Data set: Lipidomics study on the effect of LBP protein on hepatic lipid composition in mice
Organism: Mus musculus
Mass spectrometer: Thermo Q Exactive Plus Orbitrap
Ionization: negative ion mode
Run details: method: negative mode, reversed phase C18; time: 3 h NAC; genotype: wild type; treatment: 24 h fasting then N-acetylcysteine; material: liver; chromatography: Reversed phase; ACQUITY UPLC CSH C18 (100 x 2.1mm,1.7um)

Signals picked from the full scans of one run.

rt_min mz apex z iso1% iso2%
0.76 200.8583 4.3e6 - - -
0.76 258.9006 1.8e6 - - -
0.82 417.8757 1.4e6 1 37 13
0.91 319.8170 1.8e6 - - -
0.91 321.8138 1.7e6 - - -
0.94 403.9037 6.7e6 - - -
0.94 405.9006 6.4e6 - - -
0.94 303.9208 5.1e6 - - -
0.94 367.9270 4.8e6 - - -
0.94 369.9237 2.8e6 - - -
0.94 407.8976 2.0e6 - - -
0.94 330.0465 1.3e6 - - -
0.96 279.0388 4.4e7 1 11 32
0.96 306.0577 3.1e6 1 7 -
0.96 466.1234 2.1e6 1 18 -
0.96 427.1795 1.3e6 1 30 -
0.96 377.0854 1.3e6 1 17 29
0.98 514.2841 2.7e7 1 30 3
0.98 250.9512 1.7e7 - - -
0.98 357.0550 1.1e7 1 12 -
0.98 403.0449 9.6e6 1 22 4
0.98 215.0323 6.4e6 1 6 33
0.98 267.0734 5.9e6 1 12 -
0.98 342.9873 4.5e6 1 17 -
0.98 271.0040 2.7e6 - - -
0.98 283.0682 2.3e6 1 9 -
0.98 256.0591 1.6e6 - - -
0.98 251.9510 1.5e6 - - -
0.98 245.0430 1.3e6 - - -
0.98 404.9663 1.3e6 - - -
0.98 406.9634 1.3e6 - - -
1.00 243.0620 4.0e7 1 10 1
1.00 368.0767 2.9e7 1 13 4
1.00 278.9813 2.7e6 1 12 -
1.00 395.0956 2.3e6 1 10 -
1.00 293.0485 1.3e6 - - -
1.02 289.0676 8.4e6 1 11 2
1.02 367.1050 4.2e6 1 15 -
1.02 304.0707 1.7e6 - - -
1.02 298.0225 1.5e6 - - -
